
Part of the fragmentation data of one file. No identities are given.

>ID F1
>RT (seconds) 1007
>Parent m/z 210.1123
118.062 → 76
122.060 → 37
123.051 → 100
123.085 → 53
140.968 → 20
144.073 → 84
164.072 → 43
166.064 → 54
167.049 → 31
181.088 → 38
192.109 → 38
193.088 → 91
194.092 → 18
195.050 → 96

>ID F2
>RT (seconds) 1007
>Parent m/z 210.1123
104.054 → 16
105.070 → 100
107.084 → 24
117.071 → 27
122.058 → 50
129.058 → 15
137.080 → 18
138.085 → 10
143.090 → 24
149.015 → 47
150.052 → 91
165.051 → 22
167.057 → 10
169.075 → 17

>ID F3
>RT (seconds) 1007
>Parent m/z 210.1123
104.053 → 12
105.069 → 58
109.067 → 25
132.044 → 49
132.082 → 10
133.063 → 31
136.077 → 38
150.054 → 100
154.075 → 19
167.060 → 25
180.076 → 12
180.098 → 8
182.080 → 50
210.115 → 59

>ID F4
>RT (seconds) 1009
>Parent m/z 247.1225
247.122 → 100

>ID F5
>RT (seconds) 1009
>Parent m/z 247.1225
154.067 → 4
205.089 → 6
206.074 → 3
220.088 → 4
220.133 → 1
230.068 → 1
231.091 → 16
232.098 → 91
232.238 → 1
232.971 → 1
233.038 → 1
233.101 → 15
234.105 → 2
247.122 → 100

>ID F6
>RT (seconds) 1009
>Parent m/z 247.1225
153.049 → 4
180.080 → 8
193.077 → 17
204.079 → 8
206.092 → 4
219.090 → 6
220.093 → 14
222.120 → 4
230.074 → 6
231.091 → 23
232.102 → 86
233.101 → 24
234.128 → 5
247.122 → 100

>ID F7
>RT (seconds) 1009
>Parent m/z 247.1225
117.066 → 8
122.103 → 5
157.097 → 6
165.069 → 3
199.034 → 10
217.098 → 8
218.100 → 3
230.078 → 19
231.086 → 20
232.097 → 52
232.901 → 3
233.103 → 30
234.106 → 3
247.122 → 100

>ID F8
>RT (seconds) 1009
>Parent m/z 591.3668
591.368 → 100

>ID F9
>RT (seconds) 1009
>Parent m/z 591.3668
119.084 → 60
144.080 → 35
150.127 → 32
158.094 → 69
172.071 → 44
224.121 → 54
237.134 → 59
249.097 → 34
276.136 → 53
279.185 → 27
291.185 → 46
395.248 → 27
450.304 → 26
591.362 → 100

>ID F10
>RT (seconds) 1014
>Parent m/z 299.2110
299.211 → 100

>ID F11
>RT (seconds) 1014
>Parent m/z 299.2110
106.063 → 69
124.110 → 94
129.063 → 88
144.080 → 77
156.076 → 58
170.093 → 82
180.077 → 61
182.088 → 65
188.106 → 80
193.083 → 62
210.125 → 74
223.132 → 67
264.168 → 81
282.188 → 100

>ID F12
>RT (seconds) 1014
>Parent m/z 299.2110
103.073 → 77
126.120 → 40
130.066 → 42
143.069 → 48
144.078 → 54
168.080 → 100
170.058 → 66
180.075 → 61
194.093 → 56
197.120 → 31
210.120 → 32
222.123 → 41
242.098 → 55
282.182 → 46

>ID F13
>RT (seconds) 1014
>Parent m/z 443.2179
443.217 → 100

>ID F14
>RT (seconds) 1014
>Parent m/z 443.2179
107.072 → 30
108.081 → 100
109.076 → 24
136.064 → 15
136.109 → 27
156.080 → 15
167.081 → 12
168.079 → 24
186.078 → 12
198.080 → 17
216.099 → 13
219.128 → 16
336.164 → 13
347.076 → 41

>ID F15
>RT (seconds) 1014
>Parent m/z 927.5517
927.551 → 100

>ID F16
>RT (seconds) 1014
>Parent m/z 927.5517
107.083 → 6
250.145 → 6
253.168 → 12
311.168 → 6
339.204 → 5
353.217 → 32
353.301 → 5
576.370 → 8
587.376 → 10
588.364 → 5
605.380 → 100
606.386 → 44
607.068 → 5
607.383 → 18

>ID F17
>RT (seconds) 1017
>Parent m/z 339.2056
338.199 → 1
339.205 → 100

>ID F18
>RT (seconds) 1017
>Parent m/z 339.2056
110.096 → 15
122.095 → 10
124.111 → 53
125.113 → 12
138.126 → 47
144.079 → 9
158.095 → 13
168.082 → 10
210.123 → 9
279.184 → 10
307.180 → 100
308.185 → 36
309.183 → 11
339.205 → 36

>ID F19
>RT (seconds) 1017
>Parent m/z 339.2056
117.072 → 6
129.075 → 4
145.082 → 3
150.090 → 3
150.127 → 4
158.089 → 4
182.095 → 7
202.082 → 10
220.059 → 4
228.099 → 3
253.134 → 4
259.125 → 3
322.172 → 4
339.205 → 100

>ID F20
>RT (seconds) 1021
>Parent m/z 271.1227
271.123 → 100

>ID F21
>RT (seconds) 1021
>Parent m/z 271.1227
103.074 → 11
117.090 → 8
153.126 → 8
165.058 → 6
167.062 → 9
184.089 → 7
226.958 → 9
244.113 → 11
254.093 → 7
255.096 → 11
256.098 → 43
259.163 → 7
269.102 → 21
271.123 → 100

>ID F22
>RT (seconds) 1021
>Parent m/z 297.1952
294.183 → 3
295.187 → 6
297.196 → 100

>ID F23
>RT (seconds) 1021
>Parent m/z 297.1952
117.069 → 25
122.092 → 16
136.110 → 33
138.127 → 20
139.134 → 17
144.080 → 100
146.092 → 15
174.088 → 27
178.123 → 25
205.105 → 16
221.105 → 20
240.139 → 25
251.147 → 15
264.173 → 30

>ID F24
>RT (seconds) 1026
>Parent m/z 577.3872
577.388 → 100

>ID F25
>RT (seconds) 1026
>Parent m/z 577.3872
122.092 → 23
130.063 → 29
136.109 → 76
158.097 → 67
186.083 → 23
196.106 → 29
224.123 → 34
266.168 → 23
278.149 → 26
305.198 → 31
311.208 → 100
312.218 → 27
365.215 → 23
390.172 → 30

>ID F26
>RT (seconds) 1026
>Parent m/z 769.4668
769.468 → 100

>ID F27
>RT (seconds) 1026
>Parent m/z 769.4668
105.066 → 14
124.110 → 16
133.064 → 76
142.123 → 15
144.060 → 14
156.076 → 16
161.058 → 100
162.062 → 30
163.068 → 16
193.087 → 24
252.165 → 17
279.182 → 13
576.360 → 21
577.390 → 58

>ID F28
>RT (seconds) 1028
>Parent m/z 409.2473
409.248 → 100

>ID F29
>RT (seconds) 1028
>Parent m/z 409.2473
120.076 → 21
124.108 → 15
134.094 → 19
196.061 → 18
237.136 → 16
248.144 → 19
265.173 → 23
279.116 → 13
319.178 → 100
320.182 → 23
337.180 → 13
351.203 → 29
363.179 → 14
395.198 → 14

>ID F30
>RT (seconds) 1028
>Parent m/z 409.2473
106.062 → 30
135.093 → 26
144.079 → 35
146.097 → 25
196.100 → 22
208.115 → 29
216.109 → 34
235.116 → 21
252.129 → 36
265.164 → 23
319.180 → 100
320.172 → 32
351.194 → 25
381.208 → 27

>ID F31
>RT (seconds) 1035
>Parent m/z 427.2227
426.221 → 11
427.222 → 100

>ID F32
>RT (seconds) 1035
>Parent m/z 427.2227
120.075 → 72
124.110 → 90
144.078 → 86
158.102 → 94
170.097 → 49
182.091 → 55
233.114 → 59
236.123 → 56
264.133 → 100
266.118 → 51
287.080 → 44
293.169 → 54
356.669 → 82
367.191 → 44

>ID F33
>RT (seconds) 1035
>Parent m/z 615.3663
615.367 → 100

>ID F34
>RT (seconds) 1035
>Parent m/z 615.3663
119.082 → 67
136.117 → 68
158.094 → 46
172.106 → 50
197.098 → 52
222.135 → 56
250.142 → 46
253.168 → 40
277.177 → 55
281.163 → 68
295.177 → 70
571.366 → 67
597.356 → 100
615.372 → 37

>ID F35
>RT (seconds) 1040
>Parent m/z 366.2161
365.217 → 7
366.217 → 100

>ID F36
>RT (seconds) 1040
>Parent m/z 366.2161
109.087 → 12
124.111 → 100
125.115 → 2
166.080 → 2
170.095 → 4
230.117 → 2
238.147 → 2
251.154 → 5
266.177 → 2
293.199 → 5
323.172 → 3
324.182 → 4
351.204 → 6
352.215 → 14

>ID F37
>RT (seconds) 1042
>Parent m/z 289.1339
289.134 → 100

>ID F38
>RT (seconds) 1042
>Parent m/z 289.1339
157.089 → 17
158.094 → 20
167.060 → 19
182.093 → 19
206.080 → 47
221.108 → 94
232.096 → 16
245.107 → 94
246.113 → 35
247.120 → 22
252.099 → 15
259.116 → 38
275.112 → 15
289.134 → 100

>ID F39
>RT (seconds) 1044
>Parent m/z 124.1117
124.111 → 100

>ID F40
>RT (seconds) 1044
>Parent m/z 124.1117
108.080 → 6
109.091 → 8
122.093 → 6
124.111 → 100

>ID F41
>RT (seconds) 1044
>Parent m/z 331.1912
329.194 → 1
331.190 → 100

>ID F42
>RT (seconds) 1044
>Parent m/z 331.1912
122.094 → 57
135.104 → 63
138.123 → 100
144.076 → 59
158.089 → 67
182.096 → 61
183.119 → 75
212.069 → 74
232.111 → 61
239.153 → 48
251.105 → 54
273.124 → 62
311.211 → 73
331.191 → 58

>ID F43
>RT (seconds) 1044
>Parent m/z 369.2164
366.216 → 1
369.216 → 100

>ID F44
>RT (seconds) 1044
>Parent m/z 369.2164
109.088 → 8
124.112 → 100
125.114 → 9
230.119 → 1
238.145 → 2
251.153 → 3
265.173 → 2
293.201 → 5
294.203 → 1
324.180 → 4
351.204 → 4
352.211 → 10
353.215 → 4
369.215 → 3

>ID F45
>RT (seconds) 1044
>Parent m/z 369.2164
103.054 → 23
104.060 → 4
109.088 → 13
124.111 → 100
125.114 → 14
131.048 → 32
132.053 → 4
136.110 → 5
158.093 → 7
251.152 → 9
311.215 → 6
324.178 → 4
351.205 → 6
352.211 → 15

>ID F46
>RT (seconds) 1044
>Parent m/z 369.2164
108.080 → 10
109.084 → 10
119.081 → 9
124.111 → 100
131.050 → 50
133.054 → 12
182.088 → 8
220.068 → 9
230.108 → 10
251.148 → 15
308.669 → 8
336.154 → 16
339.858 → 18
352.213 → 10

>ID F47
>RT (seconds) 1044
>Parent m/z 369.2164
103.056 → 17
109.087 → 7
124.111 → 100
125.116 → 14
131.045 → 23
146.057 → 8
154.056 → 12
189.063 → 5
205.085 → 9
251.144 → 9
294.132 → 9
310.155 → 8
322.169 → 5
343.208 → 6

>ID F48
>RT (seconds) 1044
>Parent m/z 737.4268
737.426 → 100

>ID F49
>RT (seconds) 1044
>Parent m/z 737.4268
109.087 → 4
124.112 → 100
125.116 → 7
239.146 → 3
251.150 → 2
266.174 → 2
293.203 → 3
324.183 → 7
325.170 → 2
351.206 → 4
352.211 → 48
353.217 → 15
369.214 → 14
370.215 → 6

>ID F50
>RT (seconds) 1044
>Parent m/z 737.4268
103.053 → 18
122.095 → 11
124.112 → 100
125.113 → 10
131.048 → 100
163.080 → 32
252.162 → 31
253.174 → 14
278.142 → 15
352.215 → 67
353.216 → 13
354.218 → 12
369.210 → 14
577.393 → 17

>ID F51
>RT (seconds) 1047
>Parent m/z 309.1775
309.177 → 100

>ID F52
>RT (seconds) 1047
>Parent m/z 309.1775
106.065 → 47
125.115 → 74
143.070 → 54
144.078 → 70
145.081 → 55
148.057 → 100
157.083 → 51
159.093 → 83
181.085 → 48
214.087 → 46
233.098 → 58
235.119 → 61
236.139 → 42
293.166 → 57

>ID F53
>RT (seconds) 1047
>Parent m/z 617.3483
617.348 → 100

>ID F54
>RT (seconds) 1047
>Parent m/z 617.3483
106.067 → 48
136.111 → 100
144.077 → 70
158.094 → 36
197.106 → 36
224.125 → 80
253.087 → 31
253.173 → 60
276.123 → 40
333.156 → 51
385.230 → 31
398.225 → 47
585.320 → 78
586.320 → 53

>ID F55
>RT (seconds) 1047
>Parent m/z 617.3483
124.121 → 35
144.077 → 62
158.096 → 100
171.086 → 23
210.124 → 29
222.129 → 33
236.140 → 21
250.098 → 21
277.123 → 24
306.150 → 30
386.223 → 31
386.270 → 21
430.152 → 27
585.313 → 54

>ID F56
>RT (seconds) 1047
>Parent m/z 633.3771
629.383 → 77
630.386 → 36
631.386 → 10
633.378 → 100

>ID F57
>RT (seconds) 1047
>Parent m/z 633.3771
110.096 → 44
111.079 → 40
148.077 → 48
158.098 → 40
181.092 → 28
220.112 → 45
234.124 → 29
256.161 → 33
280.136 → 30
294.142 → 42
311.209 → 100
312.213 → 73
323.173 → 74
424.220 → 33

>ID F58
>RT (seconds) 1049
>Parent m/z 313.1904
313.190 → 100

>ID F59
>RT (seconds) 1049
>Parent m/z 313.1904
158.092 → 19
168.075 → 18
195.088 → 20
206.090 → 19
209.112 → 19
220.113 → 37
235.128 → 23
236.132 → 25
237.132 → 20
278.146 → 32
297.159 → 19
300.171 → 91
300.675 → 100
301.180 → 31

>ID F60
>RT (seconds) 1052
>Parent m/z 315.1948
313.189 → 37
315.194 → 100

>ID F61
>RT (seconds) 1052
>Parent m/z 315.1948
125.114 → 24
136.078 → 31
168.072 → 23
169.079 → 27
197.104 → 25
208.100 → 35
211.120 → 24
229.008 → 25
271.165 → 28
286.150 → 42
300.174 → 60
300.675 → 74
301.167 → 52
315.192 → 100

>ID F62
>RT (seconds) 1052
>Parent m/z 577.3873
577.387 → 100

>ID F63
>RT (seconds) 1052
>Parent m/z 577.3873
117.068 → 39
120.080 → 47
136.111 → 34
142.066 → 61
144.080 → 41
152.141 → 23
153.143 → 22
158.097 → 48
186.090 → 50
280.173 → 22
306.186 → 22
311.211 → 100
312.214 → 39
324.217 → 24

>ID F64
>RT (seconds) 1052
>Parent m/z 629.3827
629.383 → 100

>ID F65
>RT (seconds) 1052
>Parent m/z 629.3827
121.086 → 27
124.112 → 60
125.114 → 26
136.113 → 17
236.123 → 19
249.142 → 26
263.151 → 15
294.141 → 21
442.224 → 14
599.329 → 36
600.344 → 81
601.341 → 42
602.348 → 19
629.381 → 100

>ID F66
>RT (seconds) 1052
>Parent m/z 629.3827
107.073 → 61
124.116 → 52
190.118 → 59
207.034 → 60
235.118 → 55
236.144 → 92
249.139 → 51
276.166 → 77
323.170 → 97
458.303 → 82
477.233 → 58
600.346 → 100
602.356 → 76
629.384 → 96

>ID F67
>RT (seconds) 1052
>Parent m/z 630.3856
122.094 → 31
124.108 → 93
132.035 → 23
182.096 → 45
249.133 → 28
311.208 → 37
323.172 → 26
352.092 → 17
434.218 → 17
574.303 → 17
600.339 → 19
601.335 → 51
602.338 → 29
630.380 → 100

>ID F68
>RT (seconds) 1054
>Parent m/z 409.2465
409.247 → 100

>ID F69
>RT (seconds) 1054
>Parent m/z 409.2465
196.110 → 19
211.118 → 20
212.116 → 23
238.133 → 27
239.154 → 28
248.138 → 20
265.164 → 33
266.175 → 33
319.179 → 100
320.192 → 29
326.191 → 32
340.184 → 22
361.143 → 22
363.168 → 29

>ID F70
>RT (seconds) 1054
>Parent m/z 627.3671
627.367 → 100

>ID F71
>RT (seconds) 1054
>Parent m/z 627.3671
109.086 → 11
124.111 → 100
247.123 → 9
249.141 → 17
250.143 → 10
252.157 → 7
477.229 → 8
571.300 → 7
572.301 → 7
598.327 → 31
599.327 → 18
600.338 → 78
601.342 → 41
627.365 → 25

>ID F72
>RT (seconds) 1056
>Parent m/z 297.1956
297.196 → 100

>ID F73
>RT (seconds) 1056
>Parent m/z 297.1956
157.087 → 23
180.077 → 25
194.094 → 52
194.119 → 35
208.111 → 79
220.111 → 42
222.121 → 40
224.141 → 40
233.116 → 23
237.135 → 100
238.136 → 26
242.150 → 55
250.156 → 40
254.149 → 27

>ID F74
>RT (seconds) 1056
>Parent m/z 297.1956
144.078 → 100
145.103 → 39
152.102 → 43
171.083 → 45
184.083 → 36
208.107 → 44
222.127 → 57
224.130 → 66
236.150 → 89
250.155 → 57
252.094 → 54
254.153 → 37
268.156 → 81
297.192 → 46

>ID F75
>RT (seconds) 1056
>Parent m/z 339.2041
337.192 → 6
339.204 → 100

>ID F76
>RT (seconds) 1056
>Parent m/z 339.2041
110.057 → 29
146.093 → 35
158.098 → 38
160.108 → 41
177.103 → 28
182.089 → 44
190.122 → 100
196.109 → 25
251.117 → 24
264.157 → 71
266.177 → 28
272.140 → 29
294.144 → 29
309.158 → 34

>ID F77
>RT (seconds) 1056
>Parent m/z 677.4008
677.402 → 100

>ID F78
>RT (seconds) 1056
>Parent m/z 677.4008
137.098 → 13
143.083 → 12
209.115 → 29
249.143 → 13
264.160 → 21
292.184 → 14
293.197 → 14
322.174 → 11
379.242 → 100
380.241 → 44
429.144 → 12
500.308 → 11
534.262 → 11
642.350 → 16

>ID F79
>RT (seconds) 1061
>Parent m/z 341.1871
336.187 → 2
337.191 → 16
338.197 → 11
339.203 → 100
341.186 → 82

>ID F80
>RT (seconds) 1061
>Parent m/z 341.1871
168.074 → 64
170.096 → 90
180.078 → 70
182.091 → 60
207.090 → 100
222.089 → 64
223.040 → 53
223.121 → 87
224.095 → 59
235.124 → 63
238.157 → 47
264.159 → 90
309.161 → 98
313.109 → 60

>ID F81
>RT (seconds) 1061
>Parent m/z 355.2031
351.204 → 14
352.206 → 17
355.203 → 100

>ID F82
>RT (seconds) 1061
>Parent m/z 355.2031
108.082 → 8
124.111 → 100
125.112 → 7
133.065 → 4
144.077 → 3
191.086 → 3
192.075 → 7
193.082 → 4
194.097 → 7
247.122 → 3
250.140 → 6
294.163 → 5
323.168 → 5
339.202 → 5

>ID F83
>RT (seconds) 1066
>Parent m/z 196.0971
196.098 → 100

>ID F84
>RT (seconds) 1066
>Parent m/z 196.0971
105.034 → 10
110.104 → 25
119.047 → 24
138.046 → 30
143.076 → 72
151.063 → 12
164.070 → 48
165.074 → 100
166.056 → 30
166.087 → 56
167.179 → 6
169.072 → 11
179.093 → 17
196.095 → 18

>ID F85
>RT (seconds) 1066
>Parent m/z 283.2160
283.217 → 100

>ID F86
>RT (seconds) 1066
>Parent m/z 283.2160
110.095 → 70
111.102 → 24
119.073 → 15
140.057 → 22
172.116 → 13
179.072 → 14
185.119 → 13
194.094 → 18
202.105 → 12
250.135 → 14
270.115 → 13
270.145 → 14
275.151 → 12
283.214 → 100

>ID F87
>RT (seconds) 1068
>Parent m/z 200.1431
200.143 → 100

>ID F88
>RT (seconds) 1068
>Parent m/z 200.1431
105.078 → 13
106.065 → 3
131.071 → 4
141.056 → 2
143.074 → 100
144.075 → 12
183.916 → 2
200.141 → 46

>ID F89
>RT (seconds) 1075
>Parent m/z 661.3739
661.373 → 100

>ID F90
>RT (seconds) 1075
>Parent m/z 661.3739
115.048 → 73
122.094 → 49
144.078 → 88
166.088 → 47
275.142 → 57
296.142 → 69
315.200 → 47
319.150 → 63
323.178 → 100
335.176 → 48
358.231 → 53
412.730 → 71
441.249 → 56
443.264 → 56

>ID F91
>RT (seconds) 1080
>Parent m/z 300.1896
295.185 → 6
296.188 → 3
297.194 → 7
298.195 → 1
300.190 → 100
